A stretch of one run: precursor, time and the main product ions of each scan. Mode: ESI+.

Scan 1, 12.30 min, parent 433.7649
STRONG [over 50%]	86.0982, 125.0006, 154.9938, 172.9918, 176.9870, 182.9766, 184.0697, 186.9955, 194.9923, 225.0072, 263.0459, 265.0549, 361.1667
MEDIUM [10 to 50%]	142.9774, 177.0241, 185.0706, 186.0972, 191.0391, 202.0138, 229.0368, 239.0201, 269.0119, 331.0045, 352.6886, 365.1648, 366.7166, 385.7013, 395.3146

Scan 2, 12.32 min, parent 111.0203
STRONG [over 50%]	88.0029, 97.0091, 106.0149

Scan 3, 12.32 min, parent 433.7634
STRONG [over 50%]	184.0736
MEDIUM [10 to 50%]	142.9791, 142.9973, 152.9839, 167.0043, 178.9997, 180.9790, 185.0829, 188.9998, 193.0322, 203.0477, 213.0120, 213.0351, 219.0361, 226.0415, 237.0411, 240.1007, 243.0607, 253.0341, 265.0714, 269.0823, 319.1185, 331.1745, 355.1953, 361.1644, 363.1594, 365.1734, 395.3232

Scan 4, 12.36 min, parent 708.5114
STRONG [over 50%]	495.2624, 663.4581, 708.5117
MEDIUM [10 to 50%]	383.1405, 439.1987, 440.2017, 496.2775, 551.3287, 552.3287, 607.3929, 608.3967, 609.3956, 664.4547, 706.7888
WEAK [up to 10%]	95.0853, 125.0610, 222.1924, 234.9925, 251.1484, 311.3404, 327.0668, 348.1051, 450.5306, 521.2402, 560.1223, 646.8920, 665.4501, 706.1335

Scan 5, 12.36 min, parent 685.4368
STRONG [over 50%]	685.4363
WEAK [up to 10%]	117.0910, 184.0761, 190.9059, 250.0705, 261.1180, 285.1392, 305.0146, 310.8349, 355.1323, 359.0334, 371.1135, 382.3671, 418.3945, 425.9031, 441.2172, 511.2272, 556.2895, 565.3308, 568.9294, 617.7880, 628.5391, 653.3769, 665.4745, 681.1998, 682.4961, 682.6498, 683.5259

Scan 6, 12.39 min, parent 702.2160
STRONG [over 50%]	299.0595, 355.0695, 371.1034, 445.1188
MEDIUM [10 to 50%]	149.0433, 207.0300, 223.0615, 225.0432, 226.0402, 266.9999, 267.9991, 281.0506, 285.0118, 297.0833, 298.0820, 300.0643, 341.0157, 356.0710, 357.0689, 359.0324, 360.0273, 372.1039, 373.0891, 429.0912, 430.0869, 446.1236, 702.2172
WEAK [up to 10%]	495.2665

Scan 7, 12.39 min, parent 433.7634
STRONG [over 50%]	125.0007, 163.0143, 181.8768, 184.0740, 191.0367, 199.0107, 213.0347, 215.0102, 361.1684, 386.8438
MEDIUM [10 to 50%]	116.9853, 161.9983, 169.0035, 186.2051, 201.0225, 211.0259, 225.0246, 225.0494, 231.0327, 232.0825, 277.0749, 318.8619, 326.2437, 363.1573, 384.7051, 393.7209, 394.1907, 432.0986

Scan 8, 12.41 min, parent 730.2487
STRONG [over 50%]	184.0739, 686.4387
MEDIUM [10 to 50%]	685.4348, 687.4435
WEAK [up to 10%]	125.0009, 685.3775, 686.2856, 727.4728, 727.5974, 727.9785, 728.5155, 730.2440

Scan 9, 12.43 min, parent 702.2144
STRONG [over 50%]	355.0696, 371.1038, 445.1224
MEDIUM [10 to 50%]	207.0325, 223.0632, 225.0422, 267.0009, 281.0523, 285.0099, 299.0587, 300.0602, 341.0169, 356.0688, 359.0286, 372.1028, 429.0875, 446.1169
WEAK [up to 10%]	209.0174, 239.0900, 268.9742, 286.0123, 297.0899, 324.9883, 327.0823, 343.0082, 357.0681, 495.2706, 699.7550

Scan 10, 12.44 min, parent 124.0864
STRONG [over 50%]	124.0857
WEAK [up to 10%]	80.0475

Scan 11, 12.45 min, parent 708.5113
STRONG [over 50%]	495.2632, 551.3267, 607.3923, 663.4534, 708.5120
MEDIUM [10 to 50%]	327.0758, 383.1391, 439.2007, 496.2673, 552.3323, 608.3918, 664.4551
WEAK [up to 10%]	184.0744, 251.0444, 355.0806, 357.0650, 373.0951, 440.2166, 497.2689, 607.3248, 609.3972, 665.4618, 666.4673, 705.4837, 705.8032, 706.4370, 706.4763, 706.7745

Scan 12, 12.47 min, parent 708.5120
STRONG [over 50%]	439.2049, 495.2645, 551.3223, 607.3882, 663.4544, 708.5073
MEDIUM [10 to 50%]	383.1410, 440.2045, 496.2748, 552.3323, 608.3957, 609.4001, 664.4511, 665.4601
WEAK [up to 10%]	129.0657, 184.0735, 251.0419, 327.0833, 374.1035, 383.0235, 384.1419, 441.2111, 450.5182, 498.2748, 553.3269, 554.3326, 662.1589, 706.7847

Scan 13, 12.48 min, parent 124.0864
STRONG [over 50%]	124.0861
WEAK [up to 10%]	122.0210

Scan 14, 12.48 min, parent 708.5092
STRONG [over 50%]	495.2648, 551.3281, 607.3917, 663.4518, 708.5076
MEDIUM [10 to 50%]	327.0786, 383.1397, 439.2029, 440.2112, 496.2586, 552.3347, 608.3930, 664.4597, 665.4633
WEAK [up to 10%]	173.8814, 251.0478, 328.0849, 374.1103, 384.1422, 440.4937, 448.1389, 497.2625, 553.3309, 609.4105, 666.4683, 705.7825, 705.9535, 706.7883

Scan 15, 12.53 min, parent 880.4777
STRONG [over 50%]	305.9811, 880.4781
MEDIUM [10 to 50%]	217.1058, 246.9030, 306.9827, 860.5108
WEAK [up to 10%]	104.1076, 184.0714, 207.9996, 265.9921, 268.0008, 283.9864, 305.7472, 307.9752, 322.0137, 385.2890, 478.3338, 502.3383, 526.3397, 541.3981, 562.2607, 577.5197, 579.2700, 841.4771, 843.4778, 859.4994, 861.5141, 862.5227

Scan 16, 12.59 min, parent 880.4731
STRONG [over 50%]	305.9799, 880.4755
MEDIUM [10 to 50%]	283.9967, 306.9813, 860.5012
WEAK [up to 10%]	145.0993, 184.0718, 202.8795, 215.1224, 240.2421, 266.0193, 267.9969, 268.0256, 269.0056, 273.1915, 282.9836, 284.9966, 304.9854, 307.9804, 322.0137, 410.0306, 441.2474, 443.2701, 576.5129, 826.1169, 841.4888, 861.5089, 878.4539

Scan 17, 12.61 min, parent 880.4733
STRONG [over 50%]	305.9776, 880.4712
MEDIUM [10 to 50%]	283.9971, 306.9812, 307.9756, 322.0103, 859.4813, 860.4900, 861.5030
WEAK [up to 10%]	77.9066, 101.0668, 184.0720, 246.9038, 265.9799, 268.0016, 268.9672, 303.9916, 346.0385, 479.3244, 506.3677, 577.5112, 578.5360, 626.2459, 778.5148, 782.1342, 862.5126, 876.5317, 878.4802

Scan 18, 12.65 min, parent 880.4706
STRONG [over 50%]	305.9807, 880.4742
MEDIUM [10 to 50%]	283.9977, 306.9802
WEAK [up to 10%]	86.1001, 120.0962, 184.0749, 223.0683, 246.8995, 249.9873, 262.9397, 268.0037, 303.9841, 305.9338, 307.9811, 339.2870, 440.0776, 441.2550, 575.5028, 576.4918, 577.5095, 605.5625, 827.5386, 859.4954, 860.5118, 861.5060, 878.4448, 878.4980

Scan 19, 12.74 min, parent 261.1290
STRONG [over 50%]	261.1296
WEAK [up to 10%]	136.9223, 173.1342, 186.8853, 197.1128, 242.0924, 245.1390

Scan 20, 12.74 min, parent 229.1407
STRONG [over 50%]	229.1390
MEDIUM [10 to 50%]	123.1172, 149.0757, 186.9833
WEAK [up to 10%]	90.9687, 148.0885, 157.0738, 163.9552, 183.1043, 184.8868, 185.8981, 211.1251, 215.9892

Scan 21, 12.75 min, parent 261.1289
STRONG [over 50%]	261.1287
WEAK [up to 10%]	107.9633, 108.0240, 175.0881, 200.8606, 220.8648, 222.8580, 233.8960, 243.8844, 253.9047

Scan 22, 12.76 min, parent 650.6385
STRONG [over 50%]	264.2674, 632.6338
MEDIUM [10 to 50%]	252.2659, 265.2725, 282.2789, 633.6317
WEAK [up to 10%]	89.0586, 133.0833, 135.1181, 164.9933, 171.1151, 207.0951, 238.2528, 266.0327, 283.2833, 310.3127, 344.7747, 478.3328, 583.4224, 615.6250, 630.7811, 633.5230, 634.6432, 647.4641, 647.5071, 647.5597, 648.1127, 648.5571

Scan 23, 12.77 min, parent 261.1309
STRONG [over 50%]	261.1300
WEAK [up to 10%]	113.0562, 185.0897, 212.0009, 234.8971, 251.9105

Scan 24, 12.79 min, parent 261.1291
STRONG [over 50%]	261.1288
MEDIUM [10 to 50%]	133.0629, 151.9726, 161.0994, 197.1588, 202.1667, 218.1375, 252.9196, 259.2747
WEAK [up to 10%]	134.0663, 135.0004, 220.9981, 241.8865

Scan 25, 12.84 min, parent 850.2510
STRONG [over 50%]	299.0609, 355.0675, 371.1003
MEDIUM [10 to 50%]	149.0429, 223.0636, 225.0422, 267.0026, 281.0504, 285.0071, 297.0843, 300.0594, 341.0140, 356.0652, 359.0283, 360.0272, 372.1019, 373.0935, 429.0876, 445.1230, 446.1161, 577.1290, 597.5002, 780.5474, 781.5559, 782.5685, 783.5749, 848.5315, 850.2429

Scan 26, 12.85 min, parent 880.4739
STRONG [over 50%]	305.9807
MEDIUM [10 to 50%]	306.9854, 878.2850, 880.4797
WEAK [up to 10%]	131.0345, 146.9871, 246.9036, 265.9818, 284.0007, 285.0021, 303.9607, 303.9868, 322.0254, 482.2090, 532.2532, 577.5073, 603.5250, 625.5253, 672.6226, 722.5498, 842.4902, 860.5145, 876.5348, 876.6263, 877.4897, 877.6693, 878.1484, 878.4841

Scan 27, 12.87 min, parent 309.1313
STRONG [over 50%]	309.1285
MEDIUM [10 to 50%]	169.0266, 307.1594
WEAK [up to 10%]	140.0708, 151.0125, 184.8920, 200.8545, 241.9014, 242.8491, 247.0032, 296.1689

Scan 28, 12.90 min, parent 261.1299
STRONG [over 50%]	261.1293
MEDIUM [10 to 50%]	80.9507
WEAK [up to 10%]	135.0032, 177.0055, 181.1343, 204.1127, 205.1242, 206.1689, 215.1768, 216.8892, 220.1212, 232.0313, 233.8986

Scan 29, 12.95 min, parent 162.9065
STRONG [over 50%]	162.9066
WEAK [up to 10%]	90.9753, 116.9762, 123.0935, 146.0687, 153.9843

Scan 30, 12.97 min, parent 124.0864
STRONG [over 50%]	124.0858
WEAK [up to 10%]	83.0603

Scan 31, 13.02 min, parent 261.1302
STRONG [over 50%]	261.1299
WEAK [up to 10%]	80.9475, 135.0014, 161.0961, 189.0884, 193.8696, 215.8862, 230.8659, 233.8993, 235.8963, 245.1227

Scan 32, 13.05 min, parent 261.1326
STRONG [over 50%]	80.9476, 135.0007, 142.0810, 145.0932, 180.1054, 184.8855, 195.8616, 203.8878, 205.1180, 218.9448, 220.0991, 220.8647, 221.8608, 231.1528, 243.8979, 245.1527
MEDIUM [10 to 50%]	249.0109

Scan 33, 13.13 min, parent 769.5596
STRONG [over 50%]	627.5353
MEDIUM [10 to 50%]	341.3042, 624.5080, 625.5089, 628.5378, 629.5455, 766.5360, 769.5579
WEAK [up to 10%]	91.0553, 97.1008, 105.0697, 119.0851, 137.0963, 143.0869, 157.1010, 171.1195, 203.1814, 269.2275, 310.3144, 330.2781, 342.3067, 361.2745, 482.3280, 626.5090, 627.4357, 765.5281, 767.5207

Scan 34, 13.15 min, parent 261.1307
STRONG [over 50%]	261.1302
MEDIUM [10 to 50%]	135.0073, 172.1032
WEAK [up to 10%]	145.9639, 203.8657, 205.1259, 210.8871, 215.0235, 215.1505, 217.1508, 218.9877, 230.8333, 244.1572, 244.8802

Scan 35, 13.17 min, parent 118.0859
STRONG [over 50%]	118.0846
WEAK [up to 10%]	76.9342

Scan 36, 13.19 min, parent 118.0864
STRONG [over 50%]	118.0877
WEAK [up to 10%]	100.9533

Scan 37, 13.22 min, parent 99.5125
STRONG [over 50%]	97.0093, 99.5117
MEDIUM [10 to 50%]	88.0046, 98.0114

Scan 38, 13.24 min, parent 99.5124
STRONG [over 50%]	88.0044, 97.0111, 98.0077
MEDIUM [10 to 50%]	76.9380, 79.0012, 89.0024
WEAK [up to 10%]	90.0009

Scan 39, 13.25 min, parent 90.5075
STRONG [over 50%]	79.0007, 88.0031
MEDIUM [10 to 50%]	83.9967, 87.0084, 87.9850

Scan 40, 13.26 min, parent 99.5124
STRONG [over 50%]	88.0038, 97.0105
MEDIUM [10 to 50%]	79.0002, 98.0089
WEAK [up to 10%]	79.9948, 88.0830

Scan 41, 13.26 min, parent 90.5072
STRONG [over 50%]	88.0048
MEDIUM [10 to 50%]	79.0000, 89.0035
WEAK [up to 10%]	77.0151, 87.0048, 87.9580

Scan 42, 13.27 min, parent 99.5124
STRONG [over 50%]	97.0094
MEDIUM [10 to 50%]	78.9996, 88.0045, 98.0053
WEAK [up to 10%]	74.9384, 79.9948, 84.0003, 84.9472, 88.0737, 89.0018, 93.0044, 94.0005, 96.0095

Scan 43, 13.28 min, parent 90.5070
STRONG [over 50%]	88.0047
MEDIUM [10 to 50%]	78.9998, 87.0054
WEAK [up to 10%]	89.0018

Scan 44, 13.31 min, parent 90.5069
STRONG [over 50%]	87.0040, 88.0046
MEDIUM [10 to 50%]	77.9960, 78.9997
WEAK [up to 10%]	79.0208, 79.9992, 83.9966, 84.9477, 88.1162, 89.0018

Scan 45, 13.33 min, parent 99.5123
STRONG [over 50%]	87.0035, 88.0048, 97.0092
MEDIUM [10 to 50%]	77.9990, 83.9967, 88.9993, 96.0100, 98.0048
WEAK [up to 10%]	74.9366, 78.9981, 88.9548, 90.9483, 92.9487, 93.0252, 96.9861

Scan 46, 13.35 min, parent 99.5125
STRONG [over 50%]	87.0048, 88.0036, 97.0098
MEDIUM [10 to 50%]	78.9945, 89.0034, 96.0101
WEAK [up to 10%]	87.9793, 88.1253, 92.9503, 95.0082

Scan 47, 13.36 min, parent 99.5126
STRONG [over 50%]	87.0032, 96.0101, 97.0095
MEDIUM [10 to 50%]	77.9990, 79.0009, 88.0045, 89.0035, 98.0067
WEAK [up to 10%]	76.9308, 83.9978, 87.0402, 97.0299, 97.9665

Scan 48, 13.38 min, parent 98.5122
STRONG [over 50%]	87.0045
MEDIUM [10 to 50%]	78.0012, 79.0048, 96.0095, 97.0103
WEAK [up to 10%]	82.9979, 88.0064, 90.9490, 92.9465

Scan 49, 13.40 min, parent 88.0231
STRONG [over 50%]	86.0077
MEDIUM [10 to 50%]	82.9997, 88.0219

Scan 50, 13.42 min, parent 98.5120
STRONG [over 50%]	87.0041
MEDIUM [10 to 50%]	77.9982, 86.0073, 88.0047, 95.0116, 96.0094, 97.0099
WEAK [up to 10%]	77.0044, 90.0125, 90.9465, 92.9499, 94.0010

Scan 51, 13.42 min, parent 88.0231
STRONG [over 50%]	77.0017, 78.0000, 86.0057
MEDIUM [10 to 50%]	78.9987

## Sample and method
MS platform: maXis
Preparation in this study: Tissue and fecal extracts in solvent, with extraction solvent blanks, pooled QC and dilution series; LC-MS on a maXis QTOF.
Run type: pooled QC
Project: CalTech murine model autism study
